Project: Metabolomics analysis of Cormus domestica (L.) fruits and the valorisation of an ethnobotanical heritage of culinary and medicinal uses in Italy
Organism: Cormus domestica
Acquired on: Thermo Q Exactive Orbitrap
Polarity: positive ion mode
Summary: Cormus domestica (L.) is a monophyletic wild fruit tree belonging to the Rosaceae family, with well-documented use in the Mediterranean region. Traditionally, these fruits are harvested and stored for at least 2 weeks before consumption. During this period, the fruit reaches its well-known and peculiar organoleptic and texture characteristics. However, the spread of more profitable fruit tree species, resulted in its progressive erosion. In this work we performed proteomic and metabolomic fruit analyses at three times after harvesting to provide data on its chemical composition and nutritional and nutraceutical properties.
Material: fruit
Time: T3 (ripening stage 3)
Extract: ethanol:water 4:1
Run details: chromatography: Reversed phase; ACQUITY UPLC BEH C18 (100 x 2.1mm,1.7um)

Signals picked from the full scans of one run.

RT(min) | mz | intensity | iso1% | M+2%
9.95 | 553.3134 | 5.6e6 | 32 | -
9.95 | 560.4148 | 2.9e6 | 35 | -
9.95 | 546.3989 | 1.9e6 | 32 | -
9.95 | 597.3392 | 6.4e6 | 34 | 10
9.95 | 562.3933 | 2.2e6 | 34 | -
9.95 | 93.0545 | 1.2e6 | - | -
9.95 | 134.3333 | 9.8e5 | - | -
9.95 | 511.3387 | 9.7e5 | 49 | -
9.95 | 599.3104 | 9.0e5 | - | -
9.96 | 641.3652 | 5.2e6 | 36 | -
9.96 | 590.4248 | 1.3e6 | - | -
9.96 | 291.1802 | 1.1e6 | - | -
9.96 | 311.1523 | 1.1e6 | - | -
9.96 | 145.3399 | 8.5e5 | - | -
9.96 | 649.3528 | 8.4e5 | - | -
9.96 | 324.2530 | 4.6e6 | 16 | -
9.96 | 195.1015 | 2.5e6 | - | -
9.96 | 604.4408 | 2.3e6 | 35 | -
9.96 | 251.1639 | 1.8e6 | - | -
9.96 | 333.1652 | 1.3e6 | - | -
9.96 | 634.4519 | 1.2e6 | - | -
9.96 | 307.1553 | 8.8e5 | - | -
9.97 | 107.0490 | 5.0e6 | 7 | -
9.97 | 313.1932 | 1.6e6 | - | -
9.97 | 149.0595 | 1.4e6 | - | -
9.97 | 648.4672 | 1.3e6 | - | -
9.97 | 693.3801 | 9.5e5 | 53 | -
9.97 | 649.4706 | 8.9e5 | - | -
9.97 | 73.9396 | 8.4e5 | - | -
9.97 | 365.2081 | 6.8e6 | 41 | -
9.97 | 685.3918 | 4.8e6 | 40 | 11
9.97 | 74.3787 | 4.7e6 | - | -
9.97 | 74.3774 | 3.4e6 | - | -
9.97 | 73.8281 | 2.2e6 | - | -
9.97 | 73.8268 | 1.8e6 | - | -
9.97 | 737.4060 | 1.6e6 | - | -
9.97 | 74.4902 | 1.6e6 | - | -
9.97 | 78.7199 | 1.4e6 | - | -
9.97 | 78.7185 | 1.2e6 | - | -
9.97 | 74.4889 | 1.2e6 | - | -
9.97 | 335.2062 | 1.1e6 | 42 | -
9.97 | 256.2631 | 1.1e6 | - | -
9.97 | 351.1809 | 1.1e6 | - | -
9.97 | 377.1910 | 1.0e6 | - | -
9.97 | 399.2037 | 9.1e5 | - | -
9.97 | 357.2193 | 9.1e5 | - | -
9.98 | 779.5144 | 7.5e6 | 46 | 12
9.98 | 729.4182 | 3.7e6 | 40 | -
9.98 | 79.2705 | 2.8e6 | - | -
9.98 | 79.2691 | 2.3e6 | - | -
9.98 | 402.3573 | 2.2e6 | 32 | -
9.98 | 781.4320 | 1.6e6 | 34 | -
9.98 | 79.3820 | 1.2e6 | - | -
9.98 | 355.1785 | 9.8e5 | - | -
9.98 | 692.4941 | 9.7e5 | - | -
9.98 | 79.3806 | 9.3e5 | - | -
9.98 | 83.6118 | 8.6e5 | - | -
9.98 | 387.2211 | 4.7e6 | 56 | -
9.98 | 823.5403 | 3.6e6 | 47 | -
9.98 | 409.2342 | 3.1e6 | 63 | -
9.98 | 773.4441 | 2.3e6 | 43 | -
9.98 | 431.2474 | 2.0e6 | 49 | -
9.98 | 443.2280 | 1.6e6 | 45 | -
9.98 | 84.1624 | 1.6e6 | - | -
9.98 | 84.1608 | 1.4e6 | - | -
9.98 | 453.2607 | 1.4e6 | - | -
9.98 | 486.8266 | 1.3e6 | - | -
9.98 | 817.4704 | 1.3e6 | 48 | -
9.98 | 421.2157 | 1.2e6 | 79 | -
9.98 | 825.4580 | 1.1e6 | - | -
9.99 | 840.5668 | 8.1e6 | 50 | 16
9.99 | 889.5486 | 6.0e6 | 46 | -
9.99 | 445.2780 | 5.3e6 | 48 | -
9.99 | 467.2910 | 4.0e6 | 60 | -
9.99 | 884.5931 | 3.4e6 | 50 | -
9.99 | 423.2652 | 3.3e6 | 59 | -
9.99 | 407.2872 | 3.3e6 | 49 | -
9.99 | 473.3264 | 2.7e6 | 60 | -
9.99 | 464.8133 | 2.7e6 | 36 | -
9.99 | 489.3039 | 2.2e6 | 53 | -
9.99 | 442.8002 | 2.0e6 | 48 | -
9.99 | 933.5753 | 2.0e6 | 47 | -
9.99 | 867.5665 | 1.4e6 | - | -
9.99 | 465.2410 | 1.3e6 | 61 | -
9.99 | 483.3806 | 1.1e6 | - | -
9.99 | 378.2246 | 1.1e6 | - | -
9.99 | 429.3004 | 4.5e6 | 48 | -
9.99 | 522.3083 | 4.3e6 | 58 | -
9.99 | 451.3136 | 3.9e6 | 51 | -
9.99 | 424.2237 | 1.8e6 | 50 | -
9.99 | 293.2085 | 1.8e6 | - | -
9.99 | 928.6198 | 1.2e6 | 61 | -
9.99 | 490.2625 | 1.2e6 | 75 | -
9.99 | 495.8415 | 9.8e5 | - | -
9.99 | 511.3174 | 9.1e5 | 79 | -
10.00 | 497.8174 | 7.4e6 | 50 | -
10.00 | 519.8306 | 3.3e6 | 50 | -
10.00 | 468.2495 | 2.2e6 | 40 | -
10.00 | 446.2364 | 2.1e6 | 43 | -
10.00 | 151.0449 | 2.0e6 | - | -
10.00 | 455.3514 | 1.5e6 | - | -
10.00 | 541.8437 | 1.2e6 | 51 | -
10.00 | 280.2632 | 9.9e5 | - | -
10.00 | 544.3211 | 1.4e6 | 91 | -
10.01 | 405.2607 | 5.8e6 | 26 | -
10.01 | 320.2557 | 3.0e6 | 21 | -
10.01 | 162.9914 | 9.6e5 | - | -
10.01 | 322.2714 | 2.1e6 | - | -
10.01 | 249.1822 | 1.8e6 | - | -
10.01 | 279.1928 | 1.1e6 | - | -
10.01 | 400.3054 | 9.4e5 | - | -
10.02 | 444.3315 | 2.3e6 | 26 | -
10.02 | 373.1618 | 1.3e6 | - | -
10.02 | 319.2241 | 2.7e6 | 21 | -
10.03 | 283.2241 | 1.8e6 | - | -
10.03 | 297.2410 | 1.6e6 | - | -
10.04 | 141.9584 | 1.6e6 | - | -
10.04 | 331.2604 | 1.2e6 | - | -
10.04 | 521.3080 | 8.8e5 | - | -
10.04 | 565.3343 | 8.4e5 | - | -
10.04 | 477.2819 | 8.4e5 | - | -
10.05 | 250.2138 | 1.8e6 | - | -
10.05 | 228.2319 | 3.1e6 | 18 | -
10.05 | 337.2345 | 1.4e6 | - | -
10.06 | 274.2139 | 1.9e6 | 20 | -
10.07 | 391.3178 | 4.3e6 | 25 | -
10.08 | 104.1068 | 1.9e6 | - | -
10.08 | 307.2241 | 1.9e6 | 21 | -
10.08 | 162.9915 | 1.1e6 | - | -
10.08 | 353.2659 | 3.3e6 | 22 | -
10.08 | 493.3283 | 1.2e6 | 39 | -
10.09 | 262.2139 | 2.1e6 | 15 | -
10.09 | 240.2319 | 1.8e6 | 19 | -
10.09 | 141.9583 | 1.4e6 | - | -
10.09 | 252.2319 | 9.4e5 | - | -
10.09 | 311.2190 | 8.8e5 | - | -
10.09 | 483.3804 | 4.8e6 | 33 | 7
10.09 | 269.2085 | 9.0e5 | - | -
10.10 | 473.3621 | 4.5e6 | 36 | -
10.11 | 311.2942 | 4.5e6 | 21 | -
10.11 | 419.3127 | 2.4e6 | 25 | -
10.11 | 141.9583 | 1.5e6 | - | -
10.12 | 321.2398 | 5.8e6 | 21 | -
10.12 | 313.2734 | 2.1e6 | 20 | -
10.12 | 299.2579 | 1.4e6 | - | -
10.12 | 395.2764 | 1.1e6 | 20 | -
10.13 | 293.2085 | 1.7e6 | - | -
10.13 | 675.4702 | 4.5e6 | 42 | 11
10.13 | 355.1522 | 1.1e6 | - | -
10.14 | 228.2320 | 2.8e6 | 16 | -
10.14 | 250.2139 | 2.3e6 | 16 | -
10.15 | 389.3022 | 1.1e6 | 24 | -
10.15 | 391.2451 | 1.9e6 | 23 | -
10.15 | 141.9583 | 1.5e6 | - | -
10.15 | 283.2242 | 1.2e6 | - | -
10.16 | 331.2241 | 5.8e6 | 20 | -
10.16 | 309.2416 | 2.1e6 | 21 | -
10.16 | 305.2106 | 9.5e5 | - | -
10.16 | 473.3621 | 4.5e6 | 31 | -
10.16 | 437.3409 | 2.7e6 | 31 | -
10.16 | 409.3460 | 1.6e6 | 33 | -
10.16 | 701.3713 | 1.2e6 | 47 | -
10.16 | 207.1741 | 1.1e6 | - | -
10.16 | 589.3407 | 1.0e6 | 42 | -
10.16 | 517.3261 | 8.8e5 | - | -
10.17 | 335.2917 | 1.5e6 | 21 | -
10.17 | 140.0680 | 1.4e6 | - | -
10.17 | 312.3622 | 4.3e6 | 23 | -
10.18 | 241.0679 | 8.4e5 | - | -
10.19 | 477.3336 | 3.3e6 | 31 | -
10.19 | 283.2630 | 2.7e6 | 19 | -
10.19 | 293.2468 | 1.6e6 | - | -
10.19 | 427.2451 | 1.2e6 | 34 | -
10.19 | 235.2053 | 9.2e5 | - | -
10.20 | 323.2554 | 5.9e6 | 20 | -
10.20 | 333.2397 | 5.4e6 | 19 | -
10.20 | 312.1843 | 3.5e6 | 18 | -
10.20 | 477.4385 | 2.5e6 | 41 | -
10.20 | 227.1249 | 1.4e6 | - | -
10.20 | 371.1623 | 1.3e6 | - | -
10.20 | 266.1878 | 1.2e6 | - | -
10.20 | 349.2346 | 9.3e5 | - | -
10.20 | 455.4565 | 8.4e5 | - | -
10.20 | 344.2104 | 8.4e5 | - | -
10.21 | 307.2605 | 1.7e6 | 20 | -
10.21 | 421.3285 | 8.8e5 | - | -
10.23 | 473.3621 | 6.1e6 | 35 | -
10.23 | 352.2454 | 1.2e6 | - | -
10.23 | 368.2169 | 8.5e5 | - | -
10.24 | 316.2034 | 3.5e6 | 24 | -
10.24 | 407.3128 | 3.0e6 | 26 | -
10.24 | 369.3835 | 2.7e6 | 26 | -
10.24 | 261.2211 | 2.6e6 | 17 | -
10.24 | 362.1998 | 1.8e6 | - | -
10.24 | 323.3054 | 1.7e6 | - | -
10.24 | 240.2318 | 1.9e6 | - | -
10.24 | 337.2346 | 1.6e6 | 18 | -
10.24 | 262.2139 | 1.5e6 | - | -
10.24 | 104.1068 | 1.2e6 | - | -
10.25 | 363.2865 | 6.5e6 | 22 | -
10.25 | 659.4750 | 4.5e6 | 47 | 12
10.25 | 384.1930 | 2.3e6 | 32 | -
10.25 | 637.4930 | 1.9e6 | 44 | -
10.25 | 162.9915 | 1.2e6 | - | -
10.25 | 341.3047 | 1.2e6 | - | -
10.25 | 355.3203 | 1.1e6 | - | -
10.26 | 297.2398 | 3.6e6 | 18 | -
10.26 | 478.2924 | 1.9e6 | 30 | -
10.26 | 500.2742 | 1.0e6 | 30 | -
10.26 | 293.2085 | 2.0e6 | 19 | -
10.27 | 437.3407 | 1.9e6 | - | -
10.27 | 455.3514 | 5.1e6 | 32 | -
10.27 | 247.1690 | 1.7e6 | 18 | -
10.27 | 207.1740 | 1.6e6 | - | -
10.27 | 514.4249 | 1.4e6 | 35 | -
10.27 | 430.3886 | 1.2e6 | - | -
10.27 | 493.3078 | 1.2e6 | - | -
10.27 | 754.5737 | 1.1e6 | 56 | -
10.27 | 343.2839 | 1.1e6 | - | -
10.27 | 500.4093 | 9.3e5 | - | -
10.27 | 263.1978 | 8.9e5 | - | -
10.27 | 288.2297 | 8.5e5 | - | -
10.28 | 341.2659 | 7.7e6 | 22 | -
10.28 | 403.3178 | 4.9e6 | 27 | -
10.28 | 381.3360 | 1.1e6 | - | -
10.28 | 259.2054 | 8.8e5 | - | -
10.29 | 380.3366 | 2.0e6 | - | -
10.29 | 257.1895 | 1.4e6 | 25 | -
10.29 | 363.3101 | 9.4e5 | - | -
10.30 | 473.3444 | 7.1e6 | 27 | -
10.30 | 375.2502 | 1.5e6 | 24 | -
10.30 | 141.9584 | 1.5e6 | - | -
10.30 | 467.3491 | 1.2e6 | - | -
10.31 | 512.4152 | 3.2e6 | 29 | -
10.31 | 561.3964 | 2.7e6 | 33 | -
10.31 | 468.3890 | 3.3e6 | 29 | -
10.31 | 424.3628 | 2.8e6 | - | -
10.31 | 556.4414 | 2.1e6 | 29 | -
10.31 | 600.4674 | 1.4e6 | 39 | -
10.31 | 483.3804 | 1.2e6 | - | -
10.32 | 649.4489 | 1.2e6 | 43 | -
10.32 | 352.2455 | 8.9e5 | - | -
10.32 | 693.4750 | 8.5e5 | - | -
10.32 | 507.4881 | 8.1e6 | 34 | -
10.32 | 237.2211 | 5.0e6 | 17 | -
10.32 | 344.2169 | 4.3e6 | 20 | -
10.32 | 362.1664 | 4.2e6 | 18 | 53
10.32 | 517.3704 | 4.0e6 | 33 | -
10.32 | 605.4226 | 1.9e6 | - | -
10.32 | 219.2103 | 1.8e6 | - | -
10.32 | 354.1721 | 1.7e6 | - | -
10.32 | 322.2226 | 1.4e6 | - | -
10.32 | 366.1617 | 1.3e6 | - | -
10.32 | 406.1873 | 1.3e6 | - | -
10.32 | 354.2486 | 1.2e6 | - | -
10.32 | 323.2185 | 1.1e6 | - | -
10.32 | 313.3207 | 9.1e5 | - | -
10.33 | 292.2034 | 4.8e6 | - | -
10.33 | 299.3054 | 4.6e6 | 20 | -
10.33 | 285.2901 | 1.7e6 | - | -
10.33 | 644.4936 | 9.4e5 | 41 | -
10.34 | 542.3212 | 8.5e6 | 32 | 6
10.34 | 279.6467 | 4.1e6 | 29 | -
10.34 | 610.3091 | 9.7e5 | - | -
10.34 | 271.6578 | 9.0e5 | - | -
10.34 | 279.2317 | 1.1e6 | - | -
10.35 | 478.2924 | 8.1e6 | 25 | -
10.35 | 500.2742 | 4.3e6 | 29 | -
10.35 | 258.6232 | 2.1e6 | 24 | -
10.35 | 302.2451 | 1.9e6 | 18 | -
10.35 | 329.2447 | 1.7e6 | 24 | -
10.35 | 280.2631 | 1.1e6 | - | -
10.36 | 313.1771 | 2.7e6 | 19 | -
10.36 | 277.2136 | 1.8e6 | - | -
10.36 | 161.0594 | 8.4e5 | - | -
10.36 | 325.2346 | 2.7e6 | 22 | -
10.36 | 149.0230 | 1.7e6 | - | -
10.36 | 179.0701 | 1.2e6 | - | -
10.36 | 326.1999 | 9.4e5 | - | -
10.37 | 375.2501 | 1.9e6 | 19 | -
10.38 | 367.2815 | 7.4e6 | 20 | -
10.38 | 425.2869 | 5.9e6 | 24 | -
10.38 | 253.2135 | 4.6e6 | 16 | -
10.38 | 399.3577 | 1.1e6 | - | -
10.38 | 421.3398 | 1.1e6 | - | -
10.39 | 493.3284 | 2.0e6 | 33 | -
10.39 | 371.2188 | 1.2e6 | - | -
10.39 | 162.9914 | 1.1e6 | - | -
10.39 | 141.9583 | 1.4e6 | - | -
10.40 | 439.3026 | 1.4e6 | 21 | -
10.41 | 275.2579 | 2.7e6 | 18 | -
10.41 | 377.3022 | 1.4e6 | - | -
10.41 | 162.9915 | 1.1e6 | - | -
10.41 | 629.4018 | 1.8e6 | 32 | -
10.41 | 295.2629 | 1.7e6 | 21 | -
10.41 | 439.2662 | 1.5e6 | 22 | -
10.41 | 467.2982 | 1.0e6 | 33 | -
10.42 | 385.2920 | 7.6e6 | 20 | -
10.42 | 380.3366 | 1.2e6 | - | -
10.42 | 319.2841 | 9.4e5 | - | -
10.42 | 336.3105 | 9.1e5 | - | -
10.42 | 429.3183 | 5.4e6 | 24 | -
10.42 | 465.2818 | 2.9e6 | 31 | -
10.42 | 677.3712 | 1.7e6 | 34 | -
10.42 | 424.3628 | 1.2e6 | - | -
10.42 | 468.3891 | 1.1e6 | 26 | -
10.42 | 556.4412 | 8.9e5 | - | -
10.43 | 473.3444 | 3.3e6 | 26 | -
10.43 | 517.3702 | 2.1e6 | - | -
10.43 | 561.3959 | 1.3e6 | 30 | -
10.43 | 512.4153 | 1.0e6 | 33 | -
10.43 | 679.4172 | 9.8e5 | 46 | -
10.44 | 361.2344 | 2.0e6 | 22 | -
10.44 | 307.2250 | 1.3e6 | - | -
10.44 | 553.2554 | 9.0e5 | - | -
10.44 | 357.2033 | 3.8e6 | 20 | -
10.44 | 346.2713 | 2.0e6 | 20 | -
10.44 | 267.2291 | 1.2e6 | - | -
10.44 | 335.2211 | 1.2e6 | - | -
10.44 | 309.2398 | 1.0e6 | - | -
10.45 | 305.2447 | 1.2e6 | - | -
10.45 | 75.0440 | 8.2e6 | - | -
10.45 | 141.9583 | 1.4e6 | - | -
10.45 | 321.2396 | 1.4e6 | - | -
10.45 | 279.2315 | 1.2e6 | - | -
10.46 | 315.2525 | 3.6e6 | 19 | -
10.47 | 388.1820 | 4.8e6 | 26 | 55
10.47 | 348.2380 | 4.0e6 | 28 | 12
10.47 | 432.2030 | 2.0e6 | - | -
10.47 | 198.1850 | 1.9e6 | - | -
10.47 | 431.3489 | 1.0e6 | - | -
10.47 | 500.1907 | 8.8e5 | - | -
10.47 | 245.2260 | 5.9e6 | 20 | -
10.47 | 339.3368 | 2.7e6 | 22 | -
10.47 | 380.1875 | 2.1e6 | 32 | 55
10.47 | 392.1771 | 1.8e6 | 24 | -
10.47 | 75.5601 | 1.8e6 | - | -
10.47 | 149.0230 | 1.8e6 | - | -
10.47 | 170.1537 | 1.7e6 | - | -
10.47 | 299.2368 | 1.7e6 | 40 | -
10.47 | 184.1693 | 1.6e6 | - | -
10.47 | 156.1381 | 1.5e6 | - | -
10.47 | 210.1850 | 1.3e6 | - | -
10.47 | 142.1224 | 1.2e6 | - | -
10.47 | 438.2195 | 1.2e6 | - | -
10.47 | 224.2007 | 1.2e6 | - | -
10.47 | 182.1536 | 1.1e6 | - | -
10.47 | 70.0646 | 1.1e6 | - | -
10.47 | 196.1693 | 1.0e6 | - | -
10.47 | 128.1068 | 9.6e5 | - | -
10.47 | 297.2901 | 9.5e5 | - | -
10.47 | 323.3044 | 9.0e5 | - | -
10.47 | 312.2885 | 8.6e5 | - | -
10.48 | 311.3054 | 5.2e6 | 26 | -
10.48 | 109.1010 | 1.4e6 | - | -
10.48 | 114.0912 | 9.7e5 | - | -
10.48 | 270.2791 | 9.5e5 | - | -
10.49 | 350.3259 | 2.0e6 | - | -
10.49 | 535.3603 | 8.7e5 | - | -
10.49 | 351.2499 | 2.1e6 | 24 | -
10.49 | 707.4906 | 1.1e6 | 45 | -
10.49 | 409.2664 | 9.8e5 | 43 | -
10.50 | 531.3860 | 6.4e6 | - | -
10.50 | 575.4120 | 4.9e6 | 31 | -
10.50 | 620.4415 | 1.2e6 | - | -
10.51 | 438.3784 | 6.0e6 | 23 | -
10.51 | 482.4046 | 5.6e6 | 29 | -
10.51 | 394.3522 | 5.2e6 | 23 | -
10.51 | 526.4307 | 5.1e6 | 32 | -
10.51 | 570.4569 | 3.1e6 | 38 | -
10.51 | 614.4832 | 2.5e6 | 31 | -
10.51 | 277.2135 | 2.4e6 | 19 | -
10.51 | 377.3256 | 2.0e6 | 22 | -
10.51 | 658.5091 | 1.6e6 | 28 | -
10.51 | 151.0962 | 1.4e6 | - | -
10.51 | 195.1224 | 1.2e6 | - | -
10.51 | 422.3835 | 1.0e6 | - | -
10.51 | 421.3516 | 8.8e5 | - | -
10.51 | 267.6467 | 5.6e6 | 25 | -
10.51 | 433.3648 | 3.2e6 | 29 | -
10.51 | 326.2453 | 1.5e6 | - | -
10.51 | 141.9583 | 1.1e6 | - | -
10.52 | 586.3087 | 1.9e6 | 29 | -
10.52 | 387.2529 | 9.2e5 | - | -
10.52 | 283.6596 | 8.5e5 | - | -
10.52 | 246.6231 | 1.9e6 | 22 | -
10.53 | 498.2562 | 1.6e6 | 27 | -
10.53 | 557.5011 | 1.1e6 | - | -
10.53 | 313.3210 | 1.1e6 | - | -
10.53 | 262.6363 | 9.8e5 | - | -
10.53 | 569.5008 | 9.2e5 | - | -
10.54 | 352.2155 | 2.8e6 | 19 | -
10.54 | 297.2785 | 2.4e6 | 23 | -
10.54 | 306.2191 | 1.8e6 | - | -
10.54 | 461.3596 | 1.4e6 | 32 | -
10.54 | 358.2323 | 9.0e5 | - | -
10.54 | 325.2348 | 8.6e5 | - | -
10.54 | 619.4382 | 3.1e6 | - | -
10.54 | 532.3893 | 2.0e6 | - | -
10.54 | 663.4644 | 1.9e6 | 45 | -
